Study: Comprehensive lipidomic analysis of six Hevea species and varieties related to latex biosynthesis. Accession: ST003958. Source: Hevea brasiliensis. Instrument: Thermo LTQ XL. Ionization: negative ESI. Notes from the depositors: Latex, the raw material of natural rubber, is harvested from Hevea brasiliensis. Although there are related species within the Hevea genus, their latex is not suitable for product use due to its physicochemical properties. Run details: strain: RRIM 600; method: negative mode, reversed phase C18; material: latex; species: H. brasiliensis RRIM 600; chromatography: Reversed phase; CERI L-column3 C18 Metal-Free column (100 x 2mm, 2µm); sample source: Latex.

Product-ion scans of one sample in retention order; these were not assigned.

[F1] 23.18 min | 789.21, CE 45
789.21 [1.00]
301.85 [0.14]
226.03 [0.14]
175.10 [0.13]
120.09 [0.13]
283.16 [0.12]
123.89 [0.12]
172.98 [0.12]
368.19 [0.12]
154.25 [0.12]
139.58 [0.12]
151.00 [0.12]

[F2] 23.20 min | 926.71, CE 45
519.42 [1.00]
265.18 [0.96]
165.68 [0.94]
102.85 [0.94]
171.02 [0.93]
251.87 [0.93]
364.42 [0.92]
141.94 [0.91]
247.28 [0.84]
609.82 [0.83]

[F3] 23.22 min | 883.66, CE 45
186.65 [1.00]
781.14 [0.96]
117.21 [0.95]
759.75 [0.91]
757.31 [0.86]
117.43 [0.79]
603.38 [0.79]
110.39 [0.77]
105.93 [0.77]
102.78 [0.77]
152.47 [0.76]
150.15 [0.76]
801.66 [0.75]
633.51 [0.74]
130.60 [0.74]
393.82 [0.72]
131.96 [0.72]
117.89 [0.71]
288.50 [0.68]

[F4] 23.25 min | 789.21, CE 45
789.21 [1.00]
157.71 [0.14]
174.29 [0.13]
258.78 [0.13]
473.54 [0.12]
239.97 [0.12]
304.68 [0.11]
293.54 [0.11]
212.25 [0.11]
158.37 [0.11]
123.81 [0.10]
157.11 [0.10]
204.59 [0.10]
430.69 [0.10]
219.07 [0.10]
196.22 [0.09]

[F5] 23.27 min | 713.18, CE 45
713.18 [1.00]
669.18 [0.44]
577.04 [0.29]
131.56 [0.26]
198.87 [0.25]
474.19 [0.25]
445.92 [0.24]
312.15 [0.24]
556.26 [0.24]
242.61 [0.23]
120.09 [0.22]
523.49 [0.22]
235.52 [0.22]
647.03 [0.22]
387.05 [0.22]
110.02 [0.20]
160.05 [0.19]

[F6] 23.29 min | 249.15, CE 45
249.15 [1.00]
141.34 [0.93]
219.89 [0.87]
168.19 [0.85]
160.35 [0.80]
183.19 [0.78]
112.99 [0.77]
197.68 [0.71]
143.42 [0.69]

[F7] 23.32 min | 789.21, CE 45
789.21 [1.00]
404.74 [0.17]
249.37 [0.13]
250.40 [0.13]
206.35 [0.13]
457.82 [0.12]
182.06 [0.12]
397.05 [0.12]
154.46 [0.12]
102.72 [0.12]
108.69 [0.12]
194.43 [0.11]
172.55 [0.11]
685.97 [0.11]
540.69 [0.11]
115.69 [0.10]
386.55 [0.10]
118.30 [0.10]
249.54 [0.10]

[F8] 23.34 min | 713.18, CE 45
713.18 [1.00]
669.18 [0.30]
125.33 [0.19]
154.43 [0.19]
203.84 [0.19]
112.51 [0.18]
126.50 [0.17]
553.90 [0.17]
161.30 [0.16]
206.95 [0.16]

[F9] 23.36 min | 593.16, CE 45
593.16 [1.00]
246.23 [0.42]
506.34 [0.38]
169.10 [0.36]
100.37 [0.35]
111.31 [0.35]
347.34 [0.34]
103.33 [0.33]
433.30 [0.33]
585.08 [0.32]
103.79 [0.32]
194.17 [0.32]
103.57 [0.31]
120.42 [0.31]
114.53 [0.30]
257.11 [0.28]

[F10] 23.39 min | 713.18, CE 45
713.18 [1.00]
669.19 [0.41]
159.91 [0.34]
122.08 [0.31]
375.95 [0.31]
167.62 [0.30]
104.47 [0.30]
174.92 [0.29]
462.15 [0.29]
117.15 [0.27]

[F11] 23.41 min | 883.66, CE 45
593.59 [1.00]
881.25 [0.85]
132.83 [0.81]
271.28 [0.79]
177.32 [0.69]
112.74 [0.69]
747.50 [0.67]
185.23 [0.67]
471.49 [0.66]
194.19 [0.65]
182.76 [0.64]
198.45 [0.64]
242.73 [0.63]
377.42 [0.62]
459.93 [0.61]
277.03 [0.59]
195.09 [0.57]
709.03 [0.57]

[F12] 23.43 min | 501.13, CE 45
501.13 [1.00]
101.62 [0.37]
218.29 [0.33]
115.38 [0.31]
236.32 [0.31]
180.96 [0.31]
152.68 [0.30]
278.40 [0.29]
134.10 [0.29]
172.50 [0.28]
482.73 [0.26]

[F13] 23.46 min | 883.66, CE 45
204.05 [1.00]
347.24 [0.81]
117.69 [0.76]
208.90 [0.76]
109.67 [0.75]
101.87 [0.75]
349.72 [0.74]
123.65 [0.73]
107.43 [0.71]
477.68 [0.71]
122.14 [0.70]
100.43 [0.70]
802.45 [0.69]
187.34 [0.69]
150.41 [0.68]
524.05 [0.67]
268.20 [0.66]
410.55 [0.66]
143.92 [0.64]
815.45 [0.62]
398.53 [0.62]

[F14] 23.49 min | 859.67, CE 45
174.00 [1.00]
856.18 [0.97]
520.52 [0.97]
125.29 [0.93]
189.64 [0.92]
636.51 [0.89]
515.63 [0.88]
115.30 [0.86]
114.25 [0.86]
176.05 [0.83]
170.32 [0.81]
193.77 [0.81]
173.44 [0.78]
111.37 [0.78]
300.16 [0.77]
101.72 [0.76]

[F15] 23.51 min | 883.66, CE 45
550.13 [1.00]
369.72 [0.97]
136.11 [0.83]
148.49 [0.79]
131.21 [0.75]
542.54 [0.73]
278.00 [0.71]
192.81 [0.70]
316.10 [0.68]
244.50 [0.67]
415.02 [0.66]
102.68 [0.64]
131.12 [0.64]

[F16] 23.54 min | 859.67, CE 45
135.85 [1.00]
392.94 [0.99]
178.79 [0.90]
821.71 [0.90]
573.16 [0.90]
128.78 [0.84]
261.78 [0.81]
466.06 [0.80]
186.27 [0.79]
429.71 [0.76]
480.88 [0.76]
240.79 [0.73]
130.45 [0.69]
124.94 [0.69]

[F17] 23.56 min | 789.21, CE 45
789.21 [1.00]
413.21 [0.16]
373.61 [0.14]
207.86 [0.13]
560.13 [0.13]
451.04 [0.13]
296.27 [0.12]
480.70 [0.12]
129.32 [0.12]
123.52 [0.12]
159.59 [0.11]
197.70 [0.11]
150.89 [0.11]
206.40 [0.11]
276.83 [0.11]

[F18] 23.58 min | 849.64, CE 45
280.43 [1.00]
786.55 [0.94]
694.14 [0.85]
466.59 [0.82]
121.42 [0.81]
640.93 [0.80]
262.49 [0.78]
219.64 [0.77]
682.07 [0.76]
127.47 [0.75]
260.18 [0.75]
782.61 [0.74]
366.94 [0.74]
218.96 [0.73]
114.55 [0.72]
607.31 [0.70]
141.24 [0.69]
360.83 [0.68]

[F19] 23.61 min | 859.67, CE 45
245.38 [1.00]
239.92 [1.00]
140.82 [0.97]
817.77 [0.96]
218.24 [0.91]
143.25 [0.91]
222.72 [0.90]
675.63 [0.88]
108.14 [0.85]
224.52 [0.83]
248.43 [0.79]
730.02 [0.77]
124.30 [0.76]
142.46 [0.75]
101.94 [0.74]
192.92 [0.71]
211.18 [0.71]
280.57 [0.69]

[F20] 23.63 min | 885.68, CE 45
885.69 [1.00]
361.85 [0.33]
112.34 [0.27]
753.70 [0.27]
488.43 [0.27]
110.26 [0.26]
203.00 [0.25]
617.89 [0.24]
135.32 [0.24]
262.84 [0.24]
102.10 [0.23]
436.63 [0.23]
112.17 [0.23]
151.47 [0.22]
224.13 [0.22]
130.94 [0.22]
102.70 [0.22]
177.17 [0.20]
364.53 [0.20]
335.24 [0.20]

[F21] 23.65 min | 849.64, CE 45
162.58 [1.00]
230.15 [0.96]
124.96 [0.94]
583.80 [0.92]
102.58 [0.91]
114.04 [0.91]
185.52 [0.89]
130.12 [0.88]
122.93 [0.88]
144.56 [0.82]
101.51 [0.79]
235.93 [0.78]
412.73 [0.77]

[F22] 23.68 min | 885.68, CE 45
885.68 [1.00]
358.19 [0.21]
617.37 [0.20]
129.37 [0.20]
199.19 [0.18]
883.69 [0.18]
407.90 [0.17]
313.55 [0.17]
362.67 [0.17]
854.93 [0.16]
722.95 [0.16]
178.58 [0.16]
653.90 [0.16]
172.82 [0.16]
156.11 [0.16]
142.56 [0.16]
134.05 [0.15]
419.29 [0.15]
117.25 [0.15]
241.59 [0.15]

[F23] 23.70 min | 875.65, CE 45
875.65 [1.00]
715.43 [0.47]
180.80 [0.46]
393.26 [0.46]
272.00 [0.45]
560.24 [0.45]
754.22 [0.44]
129.15 [0.41]
172.19 [0.41]
116.25 [0.40]
231.06 [0.40]
415.16 [0.39]
267.08 [0.39]
548.49 [0.38]
119.06 [0.38]
207.85 [0.38]
169.35 [0.38]
255.90 [0.37]
597.18 [0.37]
126.41 [0.37]
152.50 [0.37]
116.52 [0.36]

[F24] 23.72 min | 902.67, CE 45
800.27 [1.00]
643.12 [0.98]
234.17 [0.98]
108.01 [0.97]
221.02 [0.94]
306.12 [0.92]
300.50 [0.89]
311.61 [0.88]
129.32 [0.87]
501.77 [0.86]
159.67 [0.85]
105.99 [0.85]
104.86 [0.85]
100.41 [0.83]
131.24 [0.82]
107.45 [0.79]

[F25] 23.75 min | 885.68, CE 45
885.68 [1.00]
171.46 [0.18]
223.58 [0.18]
141.69 [0.18]
779.74 [0.17]
630.79 [0.17]
252.18 [0.16]
374.99 [0.16]
550.79 [0.16]
176.75 [0.16]
132.01 [0.15]
355.96 [0.15]
255.78 [0.15]

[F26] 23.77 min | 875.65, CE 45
875.66 [1.00]
163.40 [0.36]
442.11 [0.33]
147.37 [0.33]
167.31 [0.32]
140.95 [0.31]
122.48 [0.31]
158.57 [0.31]
273.61 [0.31]
277.01 [0.31]
358.66 [0.30]
103.11 [0.30]
508.98 [0.29]
362.84 [0.29]
620.74 [0.29]
193.91 [0.29]
397.12 [0.29]
358.27 [0.28]
254.95 [0.28]
153.66 [0.27]
733.60 [0.26]

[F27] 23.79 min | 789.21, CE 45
789.21 [1.00]
199.04 [0.12]
217.70 [0.12]
130.75 [0.12]
439.10 [0.11]
248.85 [0.11]
408.71 [0.10]
117.35 [0.10]
126.46 [0.10]
143.88 [0.10]
446.60 [0.10]
733.13 [0.10]
211.39 [0.09]
131.19 [0.09]
116.29 [0.09]
300.83 [0.09]
776.47 [0.09]
127.13 [0.08]
138.03 [0.08]

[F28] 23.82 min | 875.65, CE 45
806.01 [1.00]
102.19 [0.98]
464.67 [0.93]
143.19 [0.92]
271.66 [0.92]
155.75 [0.91]
875.63 [0.91]
146.79 [0.91]
512.92 [0.90]
534.18 [0.88]
228.25 [0.86]
140.85 [0.85]
289.55 [0.84]
125.51 [0.83]

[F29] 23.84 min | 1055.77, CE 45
1055.78 [1.00]
237.77 [0.62]
181.09 [0.55]
639.70 [0.52]
191.76 [0.49]
668.27 [0.49]
141.19 [0.48]
367.04 [0.48]
256.15 [0.47]
142.25 [0.47]
126.12 [0.47]
735.88 [0.47]
113.28 [0.45]
122.58 [0.44]
197.83 [0.44]
148.29 [0.42]

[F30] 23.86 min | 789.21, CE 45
789.21 [1.00]
221.66 [0.13]
675.70 [0.12]
497.54 [0.12]
112.05 [0.12]
456.92 [0.11]
153.90 [0.11]
195.86 [0.11]
139.05 [0.10]
145.90 [0.10]
268.55 [0.09]
259.05 [0.09]
183.22 [0.09]
182.84 [0.09]
140.04 [0.09]
330.71 [0.09]
116.25 [0.09]

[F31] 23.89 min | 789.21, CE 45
789.21 [1.00]
106.66 [0.13]
591.87 [0.13]
102.74 [0.13]
120.19 [0.12]
637.46 [0.12]
144.35 [0.12]
241.73 [0.12]
199.22 [0.11]
426.09 [0.11]
106.40 [0.11]
153.04 [0.11]
139.01 [0.11]
106.62 [0.10]
235.18 [0.10]

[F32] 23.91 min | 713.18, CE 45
713.18 [1.00]
669.18 [0.47]
329.78 [0.24]
402.73 [0.23]
234.10 [0.23]
102.19 [0.22]
337.67 [0.22]
198.58 [0.22]
556.60 [0.22]
414.15 [0.22]
681.74 [0.21]
445.64 [0.21]
239.97 [0.21]
361.43 [0.21]
281.50 [0.21]
284.03 [0.21]
496.62 [0.21]
191.63 [0.20]
521.28 [0.20]
233.09 [0.20]
229.70 [0.19]
179.15 [0.19]

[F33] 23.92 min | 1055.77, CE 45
1055.78 [1.00]
316.31 [0.80]
238.91 [0.79]
138.91 [0.77]
237.05 [0.72]
242.36 [0.72]
152.58 [0.72]
621.71 [0.71]
132.92 [0.71]
322.00 [0.71]
356.36 [0.70]
188.34 [0.70]
214.88 [0.70]
139.13 [0.69]
140.13 [0.68]
868.27 [0.67]
400.03 [0.67]
122.35 [0.66]
334.10 [0.65]
437.68 [0.65]
847.02 [0.62]

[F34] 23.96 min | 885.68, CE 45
149.39 [1.00]
101.78 [0.97]
124.23 [0.93]
212.90 [0.93]
205.09 [0.92]
189.48 [0.85]
207.40 [0.85]
213.59 [0.84]
154.60 [0.83]
155.10 [0.83]
148.34 [0.83]
314.98 [0.78]
258.44 [0.78]
667.46 [0.77]
151.40 [0.76]

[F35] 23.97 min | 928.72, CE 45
426.51 [1.00]
852.43 [0.98]
125.10 [0.86]
271.52 [0.85]
225.98 [0.85]
237.09 [0.83]
287.62 [0.83]
831.21 [0.81]
192.37 [0.79]
304.00 [0.79]
274.84 [0.78]
716.16 [0.78]
295.73 [0.77]
160.43 [0.77]
135.21 [0.74]
689.64 [0.73]
221.94 [0.72]

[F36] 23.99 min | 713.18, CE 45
713.18 [1.00]
660.42 [0.31]
347.47 [0.24]
185.77 [0.23]
207.26 [0.22]
141.53 [0.22]
227.61 [0.22]
111.93 [0.22]
132.10 [0.21]
566.27 [0.20]
331.80 [0.20]
112.20 [0.20]
109.87 [0.20]

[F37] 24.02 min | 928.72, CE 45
283.26 [1.00]
268.88 [0.98]
124.18 [0.90]
347.31 [0.90]
374.06 [0.87]
134.74 [0.82]
115.47 [0.79]
630.67 [0.77]
212.32 [0.74]
375.17 [0.74]
117.90 [0.71]
180.96 [0.71]
679.92 [0.69]
177.87 [0.69]

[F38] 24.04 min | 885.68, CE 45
376.84 [1.00]
189.63 [0.98]
106.31 [0.97]
425.84 [0.96]
240.11 [0.95]
108.39 [0.95]
146.52 [0.92]
141.28 [0.91]
216.50 [0.91]
311.19 [0.90]
132.38 [0.90]
105.22 [0.90]
159.54 [0.89]
176.55 [0.84]
517.06 [0.81]
647.13 [0.79]

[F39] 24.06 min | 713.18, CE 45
713.18 [1.00]
669.19 [0.37]
181.38 [0.22]
546.71 [0.21]
582.47 [0.21]
205.79 [0.21]
131.89 [0.21]
100.82 [0.21]
340.83 [0.20]
566.08 [0.20]
123.24 [0.19]
188.90 [0.19]
617.50 [0.19]
288.53 [0.19]
185.99 [0.19]
155.71 [0.19]
241.34 [0.19]
433.93 [0.18]
576.75 [0.18]
147.09 [0.17]
305.62 [0.17]
142.33 [0.17]

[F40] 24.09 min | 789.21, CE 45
789.21 [1.00]
217.87 [0.13]
403.03 [0.13]
151.77 [0.12]
656.48 [0.12]
306.94 [0.11]
150.09 [0.11]
111.65 [0.11]
353.27 [0.11]
185.78 [0.10]
675.08 [0.10]
175.43 [0.10]
400.86 [0.10]
382.52 [0.10]
269.22 [0.09]
128.65 [0.09]

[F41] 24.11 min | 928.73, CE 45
277.82 [1.00]
149.44 [0.93]
836.23 [0.93]
552.42 [0.92]
175.62 [0.88]
394.80 [0.86]
174.19 [0.84]
170.40 [0.84]
149.72 [0.81]
169.07 [0.81]
845.40 [0.80]
114.29 [0.79]
466.93 [0.78]
113.98 [0.77]
140.62 [0.75]
134.65 [0.75]
869.94 [0.75]
265.69 [0.74]
108.47 [0.72]

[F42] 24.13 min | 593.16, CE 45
593.16 [1.00]
116.18 [0.38]
161.52 [0.32]
122.36 [0.29]
304.47 [0.28]
123.09 [0.27]
244.93 [0.26]
128.60 [0.26]
316.11 [0.25]
122.12 [0.25]
119.84 [0.25]
255.87 [0.24]
530.98 [0.24]
256.19 [0.24]
234.15 [0.24]
312.44 [0.23]
144.60 [0.23]
135.87 [0.23]

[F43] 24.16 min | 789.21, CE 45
789.21 [1.00]
186.49 [0.13]
416.63 [0.12]
166.41 [0.12]
105.11 [0.11]
150.21 [0.11]
170.49 [0.11]
212.84 [0.11]
216.67 [0.11]
252.22 [0.11]
338.42 [0.11]
202.10 [0.11]
150.73 [0.11]
191.11 [0.10]
144.04 [0.10]
377.41 [0.10]
197.83 [0.10]
390.85 [0.09]
290.96 [0.09]

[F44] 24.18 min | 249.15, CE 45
189.64 [1.00]
105.00 [0.99]
116.41 [0.92]
111.91 [0.90]

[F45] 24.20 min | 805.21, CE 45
805.21 [1.00]
112.50 [0.54]
181.30 [0.49]
722.55 [0.49]
222.52 [0.48]
438.21 [0.47]
156.68 [0.45]
105.50 [0.43]
408.49 [0.43]
458.56 [0.42]
633.08 [0.42]
200.00 [0.40]
525.27 [0.40]
175.45 [0.39]
779.55 [0.39]
173.01 [0.38]
178.46 [0.38]
246.50 [0.38]
117.98 [0.36]
164.48 [0.35]
119.30 [0.35]
107.33 [0.34]

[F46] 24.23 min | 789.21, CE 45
789.21 [1.00]
218.99 [0.13]
304.78 [0.12]
106.39 [0.11]
616.85 [0.11]
121.34 [0.11]
518.41 [0.11]
115.57 [0.11]
384.16 [0.11]
123.76 [0.11]
258.61 [0.11]
121.76 [0.11]
612.63 [0.10]
114.86 [0.10]
110.02 [0.10]
109.45 [0.10]
108.97 [0.10]
445.14 [0.10]
609.24 [0.10]
575.16 [0.09]
637.21 [0.09]
140.56 [0.09]

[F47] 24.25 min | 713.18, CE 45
713.18 [1.00]
669.19 [0.33]
407.83 [0.23]
301.46 [0.21]
548.88 [0.20]
102.91 [0.20]
117.69 [0.19]
680.12 [0.19]
516.55 [0.18]
490.57 [0.18]
394.59 [0.18]
556.28 [0.18]
332.70 [0.17]
509.46 [0.17]
112.35 [0.17]
129.36 [0.16]
104.43 [0.16]
108.62 [0.16]
493.27 [0.16]

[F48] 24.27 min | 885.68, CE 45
150.41 [1.00]
227.87 [0.86]
800.72 [0.80]
131.81 [0.77]
379.68 [0.76]
410.19 [0.76]
669.62 [0.71]
704.17 [0.68]
360.74 [0.68]

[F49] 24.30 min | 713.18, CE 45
713.18 [1.00]
669.20 [0.68]
670.19 [0.28]
134.50 [0.22]
348.04 [0.20]
390.36 [0.20]
400.62 [0.19]
321.67 [0.19]
459.92 [0.19]
135.25 [0.19]
451.53 [0.19]
178.05 [0.19]
107.05 [0.19]
284.22 [0.18]
128.29 [0.18]
126.45 [0.18]
112.36 [0.18]
165.39 [0.18]
371.85 [0.18]
215.69 [0.17]
238.76 [0.16]

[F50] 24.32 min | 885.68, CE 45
356.82 [1.00]
370.35 [0.93]
554.35 [0.92]
626.03 [0.90]
579.41 [0.90]
135.05 [0.89]
461.54 [0.88]
202.83 [0.85]
109.19 [0.83]
106.50 [0.79]
815.30 [0.77]
215.21 [0.75]
341.73 [0.72]

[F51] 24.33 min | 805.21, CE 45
805.21 [1.00]
219.50 [0.57]
201.72 [0.53]
204.70 [0.52]
298.39 [0.51]
176.41 [0.49]
325.39 [0.49]
476.10 [0.49]
303.35 [0.48]
239.89 [0.47]
321.01 [0.46]
146.70 [0.46]
308.02 [0.45]
308.23 [0.44]
378.05 [0.44]
269.24 [0.44]
544.61 [0.42]
195.10 [0.41]

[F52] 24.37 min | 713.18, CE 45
713.18 [1.00]
669.19 [0.25]
262.00 [0.21]
203.91 [0.21]
364.50 [0.20]
328.11 [0.19]
246.33 [0.19]
204.84 [0.19]
254.16 [0.19]
303.18 [0.18]
550.40 [0.18]
111.30 [0.18]
304.73 [0.18]
199.76 [0.18]
111.87 [0.17]
508.49 [0.17]
390.74 [0.17]
167.92 [0.17]
191.42 [0.16]
462.73 [0.16]

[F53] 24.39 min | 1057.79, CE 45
1057.80 [1.00]
124.48 [0.40]
281.25 [0.38]
435.21 [0.36]
113.31 [0.35]
223.57 [0.33]
535.69 [0.33]
868.26 [0.33]
207.14 [0.33]
724.60 [0.32]
208.09 [0.32]
109.70 [0.31]
137.09 [0.30]
163.69 [0.29]
719.18 [0.29]
195.35 [0.29]
129.48 [0.28]
131.03 [0.28]
102.77 [0.27]
603.52 [0.27]
142.93 [0.27]
107.40 [0.26]

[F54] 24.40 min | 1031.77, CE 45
1031.81 [1.00]
495.55 [0.94]
780.49 [0.94]
262.36 [0.94]
506.29 [0.85]
307.38 [0.84]
190.47 [0.83]
116.46 [0.81]
672.90 [0.80]
220.27 [0.79]
218.84 [0.77]
191.81 [0.75]
702.55 [0.75]
156.29 [0.74]
146.11 [0.74]
367.66 [0.72]
538.65 [0.69]
136.89 [0.69]
106.97 [0.69]
144.98 [0.69]
329.95 [0.65]

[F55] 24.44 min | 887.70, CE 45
887.69 [1.00]
495.55 [0.61]
291.74 [0.54]
876.95 [0.53]
160.51 [0.53]
291.86 [0.52]
311.07 [0.50]
704.68 [0.50]
104.12 [0.50]
113.17 [0.49]
466.82 [0.49]
129.66 [0.48]
579.34 [0.47]
168.55 [0.46]
106.89 [0.45]
591.12 [0.44]

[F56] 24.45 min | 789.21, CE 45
789.21 [1.00]
103.39 [0.12]
192.05 [0.12]
673.11 [0.11]
110.63 [0.11]
483.82 [0.11]
239.92 [0.11]
309.50 [0.11]
432.89 [0.11]
265.63 [0.10]
124.04 [0.10]
163.49 [0.10]
150.35 [0.10]
378.39 [0.10]
342.48 [0.10]
149.75 [0.10]
122.29 [0.10]
105.11 [0.09]

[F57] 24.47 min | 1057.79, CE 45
1057.79 [1.00]
292.67 [0.25]
785.42 [0.24]
190.09 [0.22]
153.34 [0.22]
211.82 [0.22]
362.38 [0.22]
212.27 [0.22]
117.52 [0.21]
215.90 [0.21]
820.94 [0.21]
121.06 [0.20]
166.10 [0.20]
191.51 [0.20]
119.56 [0.19]
158.44 [0.19]
589.43 [0.19]
169.82 [0.18]
197.92 [0.17]
197.94 [0.16]

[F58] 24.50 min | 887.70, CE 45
887.70 [1.00]
312.30 [0.17]
109.74 [0.16]
288.53 [0.16]
108.14 [0.15]
181.80 [0.14]
269.86 [0.14]
113.16 [0.14]
589.46 [0.14]
332.41 [0.14]
262.89 [0.14]
287.52 [0.14]
141.49 [0.13]
119.17 [0.13]
227.77 [0.13]
105.22 [0.13]
272.68 [0.13]
155.50 [0.12]
143.46 [0.12]
136.95 [0.12]
234.68 [0.11]
153.00 [0.11]

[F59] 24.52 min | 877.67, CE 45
877.67 [1.00]
471.32 [0.27]
159.15 [0.25]
165.59 [0.25]
301.90 [0.24]
150.37 [0.24]
210.23 [0.24]
346.48 [0.24]
198.67 [0.23]
661.57 [0.23]
165.56 [0.22]
416.09 [0.22]
208.08 [0.21]
216.28 [0.21]
216.81 [0.20]
182.50 [0.20]
190.98 [0.20]
743.27 [0.20]

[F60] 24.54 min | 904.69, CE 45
220.37 [1.00]
370.42 [0.86]
340.35 [0.85]
603.08 [0.84]
112.74 [0.83]
409.46 [0.83]
120.18 [0.81]
246.04 [0.80]
490.43 [0.79]
133.70 [0.79]
802.25 [0.79]
413.49 [0.78]
677.27 [0.77]
330.32 [0.76]
741.28 [0.75]
310.59 [0.75]
207.22 [0.75]
199.12 [0.74]
608.44 [0.74]
191.73 [0.71]
250.88 [0.71]
102.08 [0.70]

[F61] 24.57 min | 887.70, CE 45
887.70 [1.00]
160.02 [0.16]
234.46 [0.15]
254.26 [0.15]
115.12 [0.14]
147.83 [0.14]
545.87 [0.14]
237.19 [0.14]
112.54 [0.14]
201.45 [0.14]
485.25 [0.13]
279.75 [0.13]
267.77 [0.12]
122.99 [0.12]
105.20 [0.11]
105.20 [0.11]

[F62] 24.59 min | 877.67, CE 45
877.67 [1.00]
174.60 [0.46]
303.67 [0.38]
108.75 [0.35]
189.00 [0.34]
121.77 [0.34]
699.95 [0.34]
699.59 [0.33]
204.17 [0.32]
126.25 [0.31]
144.86 [0.31]

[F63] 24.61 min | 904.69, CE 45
146.50 [1.00]
123.17 [0.93]
125.63 [0.90]
143.61 [0.89]
140.12 [0.86]
481.10 [0.84]
106.55 [0.82]
107.92 [0.81]
484.26 [0.81]
129.97 [0.79]
237.05 [0.78]
178.04 [0.78]
554.13 [0.77]
274.56 [0.77]
123.61 [0.76]
100.32 [0.76]
305.76 [0.75]
102.78 [0.71]
